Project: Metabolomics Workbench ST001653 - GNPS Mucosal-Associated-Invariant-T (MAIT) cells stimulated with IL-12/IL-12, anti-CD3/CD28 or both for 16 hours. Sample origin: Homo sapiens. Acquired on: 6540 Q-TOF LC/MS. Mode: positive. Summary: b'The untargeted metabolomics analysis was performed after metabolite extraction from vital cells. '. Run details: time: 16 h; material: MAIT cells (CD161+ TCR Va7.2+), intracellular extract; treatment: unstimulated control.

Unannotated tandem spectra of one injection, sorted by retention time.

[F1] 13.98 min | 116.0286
[60.9855  37; 61.0049  6; 62.9820  100; 74.9329  11; 78.9965  40; 86.0800  37; 100.1115  7; 100.9350  23; 100.9558  34; 103.0399  34]

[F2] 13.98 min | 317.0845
[80.9463  57; 85.9984  28; 98.0346  28; 108.0113  43; 140.0724  33; 164.0749  91; 166.0901  100; 196.1097  42; 212.0963  41; 242.9032  41]

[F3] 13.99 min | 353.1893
[82.9444  81; 153.0518  39; 166.8876  59; 177.1270  49; 186.9176  41; 233.0655  39; 277.0788  80; 293.1700  54; 294.2013  100; 353.1889  54]

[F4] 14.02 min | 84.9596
[61.9278  100]

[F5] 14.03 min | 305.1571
[90.9773  27; 96.9802  5; 150.0981  9; 196.9788  8; 207.0957  21; 234.0616  6; 245.1116  8; 265.1801  12; 267.0284  8; 305.1568  100]

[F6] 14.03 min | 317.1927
[84.9578  18; 106.0872  30; 125.0428  23; 138.0584  20; 152.0547  31; 164.0737  20; 166.0915  30; 277.1910  26; 289.1404  20; 317.1929  100]

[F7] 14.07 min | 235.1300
[78.1055  12; 84.9571  19; 120.0372  43; 120.0874  100; 151.1094  35; 160.9068  61; 175.1005  36; 199.2493  17; 206.9039  25; 218.1907  13]

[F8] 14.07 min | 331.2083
[80.9475  25; 100.0754  18; 211.1838  6; 217.0486  10; 238.1604  19; 259.0574  19; 260.1570  34; 273.1612  13; 287.1875  9; 331.2104  100]

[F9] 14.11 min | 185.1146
[79.0548  54; 98.9618  23; 99.9677  100; 99.9875  20; 100.9569  94; 126.9665  21; 130.1601  82; 136.9850  46; 137.9876  34; 140.1136  32]

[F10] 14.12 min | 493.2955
[134.1290  5; 221.9341  12; 247.8935  5; 299.0537  6; 370.0251  5; 399.2183  7; 462.1956  8; 470.2274  4; 491.4969  6; 493.2949  100]

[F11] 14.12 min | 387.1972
[80.9464  16; 85.0645  8; 87.0430  17; 132.0116  17; 255.1528  7; 305.1572  8; 312.9868  13; 348.4322  14; 359.1771  6; 387.1969  100]

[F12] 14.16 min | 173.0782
[84.9582  75; 86.9517  60; 92.8984  59; 92.9791  4; 96.9610  100; 96.9890  6; 98.1216  4; 159.0874  67]

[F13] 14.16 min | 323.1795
[80.9468  30; 84.0825  43; 84.9592  28; 164.8346  27; 173.0049  29; 279.1482  19; 293.1703  49; 294.1630  24; 305.1676  22; 323.1806  100]

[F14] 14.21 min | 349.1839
[83.0503  16; 119.0680  13; 143.1038  14; 193.1190  13; 195.0971  12; 200.9333  12; 226.8515  16; 249.1427  19; 274.8547  16; 349.1836  100]

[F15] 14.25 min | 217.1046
[84.9590  48; 88.0387  69; 111.0453  44; 111.0645  11; 135.0791  31; 147.0682  100; 147.1157  7; 174.8960  18; 175.8322  18; 191.1776  6]

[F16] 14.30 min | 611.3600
[296.9225  14; 373.8771  14; 386.2642  16; 397.1633  20; 444.2415  12; 498.8532  11; 548.9149  12; 584.8666  29; 591.2986  26; 611.3586  100]

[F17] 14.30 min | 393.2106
[62.9795  20; 70.0651  21; 155.0986  42; 163.0742  12; 181.0741  18; 205.0850  15; 273.1413  14; 285.9943  23; 302.8449  16; 393.2122  100]

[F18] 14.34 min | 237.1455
[84.0500  51; 84.9584  35; 89.0594  100; 91.0518  47; 101.0098  39; 111.0788  23; 114.9960  91; 157.1723  10; 193.1194  46; 207.1012  35]

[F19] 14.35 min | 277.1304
[83.0497  100; 121.0992  94; 136.0638  58; 142.9203  47; 145.0174  50; 172.9527  74; 189.0415  87; 216.0982  67; 216.1409  58; 247.0847  69]

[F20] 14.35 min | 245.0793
[62.9811  38; 73.0273  39; 113.0254  100; 113.0639  8; 138.9697  61; 140.1380  26; 172.9341  17; 186.1879  65; 229.0608  36]

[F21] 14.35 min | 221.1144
[90.9763  84; 91.0364  15; 123.0812  70; 141.9329  100; 146.8262  23; 147.0695  11; 158.0727  54; 162.9025  76; 176.1831  25; 201.9291  18]

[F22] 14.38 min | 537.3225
[89.0603  8; 155.0940  8; 219.0572  8; 325.1648  5; 340.0263  6; 385.6932  6; 405.9601  6; 521.2559  6; 524.5939  5; 537.3228  100]

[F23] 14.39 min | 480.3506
[250.1822  16; 281.1974  10; 293.1706  26; 326.1534  13; 330.1716  20; 356.0907  9; 369.1863  17; 463.2540  12; 465.1859  10; 480.3519  100]

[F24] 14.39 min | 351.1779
[64.9777  64; 87.0984  97; 129.9881  54; 152.0436  66; 206.0357  65; 211.0936  56; 275.2079  100; 326.7944  73; 333.1614  61; 351.1787  89]

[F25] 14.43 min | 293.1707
[80.9963  17; 90.9766  24; 137.0931  7; 172.8510  24; 205.0812  10; 235.1284  14; 236.1358  26; 261.2304  5; 275.1623  28; 293.1715  100]

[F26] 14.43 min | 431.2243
[89.0583  6; 90.9759  14; 155.0701  16; 158.9618  9; 166.0908  8; 190.0589  8; 206.1230  17; 366.1017  7; 415.8725  8; 431.2227  100]

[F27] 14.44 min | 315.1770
[72.0412  20; 72.9406  16; 82.0647  35; 102.0909  14; 113.0167  26; 136.0629  28; 139.0452  23; 172.0853  15; 227.0957  9; 315.1751  100]

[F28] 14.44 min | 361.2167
[83.0858  21; 87.0523  19; 90.9766  22; 125.0943  16; 136.0612  26; 167.0644  31; 221.0758  22; 272.9338  16; 345.1978  16; 361.2187  100]

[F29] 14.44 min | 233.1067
[68.8933  31; 89.9397  45; 123.0785  79; 145.0158  54; 146.0649  22; 157.8962  23; 162.9229  44; 186.0489  36; 189.0419  100; 233.1079  43]

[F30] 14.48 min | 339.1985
[81.0708  60; 90.9745  62; 112.0391  40; 137.0610  48; 140.0696  94; 282.8965  48; 283.8255  48; 307.1910  55; 308.1903  100; 321.1628  75]

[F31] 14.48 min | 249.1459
[79.0138  8; 85.0655  40; 97.0264  36; 138.0781  8; 148.0459  100; 164.9228  41; 171.7878  12; 180.8961  60; 183.1275  24; 190.9070  17]

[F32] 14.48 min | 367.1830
[121.0623  41; 136.0477  100; 153.0878  83; 231.0932  46; 231.9240  43; 231.9386  45; 237.1123  41; 260.8585  61; 277.0941  64; 359.7696  53]

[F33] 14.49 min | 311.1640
[69.0681  100; 80.9471  59; 111.0770  40; 164.8707  76; 182.9796  80; 194.8105  41; 209.1116  52; 209.9059  44; 230.8905  54; 251.9086  44]

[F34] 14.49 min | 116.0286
[60.9846  100; 63.0240  91; 66.7106  11; 110.3731  24; 110.3833  12]

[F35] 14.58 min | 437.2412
[80.9473  16; 98.0671  18; 136.0603  33; 139.1108  37; 159.1127  17; 193.0821  23; 255.0796  23; 302.0704  25; 338.2017  18; 437.2431  100]

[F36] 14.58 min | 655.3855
[137.0592  15; 260.9277  12; 268.8453  13; 331.1687  13; 383.9196  12; 394.2062  12; 555.2653  11; 587.7132  12; 597.3391  12; 655.3855  100]

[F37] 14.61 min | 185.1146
[60.9384  46; 84.9601  76; 86.0985  33; 86.9376  24; 96.9603  100; 98.9601  58; 100.9571  25; 114.9721  28; 130.1604  68; 172.1237  40]

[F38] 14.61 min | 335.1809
[60.0807  54; 90.9749  25; 136.0596  25; 150.9675  64; 165.0529  30; 167.0300  46; 247.8952  60; 304.1597  80; 317.1671  24; 335.1811  100]

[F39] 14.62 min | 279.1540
[80.9475  100; 82.9439  16; 98.0971  17; 100.9907  50; 148.0762  22; 165.0842  30; 177.0898  11; 198.8510  24; 239.0916  13; 279.1518  25]

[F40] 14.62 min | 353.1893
[80.9460  100; 145.0961  85; 169.0795  38; 213.0334  27; 253.0673  71; 266.9199  37; 279.0870  47; 295.1481  84; 307.1523  61; 353.1889  91]

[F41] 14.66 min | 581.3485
[428.7978  4; 468.7087  4; 544.8423  4; 547.3005  7; 548.7665  3; 553.0084  2; 559.7178  5; 562.2935  3; 565.2498  3; 581.3497  100]

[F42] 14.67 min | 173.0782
[72.9360  39; 74.9306  52; 86.9521  94; 92.9031  100; 96.9939  45; 97.0132  10; 104.9399  31; 116.9945  65; 140.0298  11; 146.0846  67]

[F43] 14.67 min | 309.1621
[111.9917  45; 124.0424  52; 127.1096  41; 136.9498  52; 153.0489  43; 173.8721  48; 204.9028  50; 209.0812  55; 215.1123  79; 309.1622  100]

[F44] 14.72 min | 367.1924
[80.0228  20; 123.0431  100; 123.0814  20; 158.0821  54; 165.9953  13; 183.0570  29; 191.0686  25; 195.0626  17; 311.1747  22; 367.1973  20]

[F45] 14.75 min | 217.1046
[74.8941  11; 83.0472  7; 91.0504  29; 109.0620  33; 130.9966  14; 133.0657  37; 141.0686  59; 144.9074  17; 200.2066  17; 217.1047  100]

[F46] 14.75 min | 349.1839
[90.9775  9; 109.0252  15; 135.0757  10; 159.1141  11; 193.1185  12; 233.1127  19; 286.1771  8; 310.0684  17; 319.1047  9; 349.1824  100]

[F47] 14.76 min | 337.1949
[80.9475  23; 89.0581  32; 90.9760  41; 107.0852  24; 178.1206  41; 195.8837  50; 235.1265  34; 272.8924  57; 307.1912  51; 337.1967  100]

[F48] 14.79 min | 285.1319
[62.9817  50; 62.9979  25; 84.9593  40; 112.9921  58; 142.1563  34; 161.9921  29; 220.1072  100; 239.1301  23; 242.2480  42; 268.8632  42]

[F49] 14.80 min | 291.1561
[83.0837  100; 129.0678  45; 136.0741  21; 155.0639  26; 196.0665  47; 203.1042  71; 205.1195  23; 219.1281  23; 251.0568  39; 275.2493  58]

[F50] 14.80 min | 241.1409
[69.0686  17; 85.0268  50; 99.0050  100; 105.8730  11; 162.0983  76; 165.1227  96; 165.9083  10; 170.0842  60; 172.1088  42; 208.1126  49]

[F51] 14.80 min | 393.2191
[67.0143  44; 80.0212  46; 163.1118  36; 178.9316  28; 258.8533  32; 277.1398  31; 309.1819  60; 361.1954  76; 373.1777  32; 393.2210  100]

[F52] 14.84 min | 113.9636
[73.3396  25; 73.4018  23; 73.4103  7; 75.0023  100; 75.0361  10; 75.0813  30; 75.1170  15; 75.1310  4; 99.6386  11]

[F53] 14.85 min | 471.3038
[102.0910  100; 126.1267  24; 220.9300  38; 220.9568  24; 288.9183  14; 318.8945  14; 416.7548  20; 424.3020  19; 441.2143  25; 471.3052  51]

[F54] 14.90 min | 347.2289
[110.0710  11; 143.0868  10; 171.1191  16; 233.0784  7; 239.0898  7; 252.9900  5; 264.0663  8; 302.8469  5; 302.8879  11; 347.2308  100]

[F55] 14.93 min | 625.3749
[114.8891  4; 293.1143  5; 361.0804  4; 424.8935  5; 461.7964  4; 507.2921  6; 509.7757  5; 557.0116  4; 622.3228  4; 625.3760  100]

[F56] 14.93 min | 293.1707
[60.0782  10; 99.0777  17; 121.0636  13; 123.1157  17; 134.0960  17; 175.0732  46; 207.1340  33; 235.0973  15; 235.1308  33; 293.1721  100]

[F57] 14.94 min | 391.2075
[89.0574  15; 90.9735  22; 107.0490  34; 170.9266  24; 291.1534  45; 319.1465  15; 319.1854  17; 319.9426  41; 336.1778  33; 391.2048  100]

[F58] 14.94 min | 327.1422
[72.0818  52; 89.0597  94; 101.0586  73; 101.9708  45; 121.0592  100; 123.0408  86; 210.8517  46; 229.1074  35; 298.9751  45; 310.2934  40]

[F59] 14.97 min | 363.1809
[67.0125  43; 90.9743  100; 123.0411  43; 123.0778  23; 136.1125  44; 204.9282  30; 267.9734  36; 333.1641  30; 347.0424  23; 347.2124  27]

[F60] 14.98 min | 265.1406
[84.9613  66; 98.9740  25; 104.9625  28; 133.8994  11; 144.1116  19; 150.0531  100; 150.8539  26; 184.8279  70; 236.1541  61; 236.1916  7]
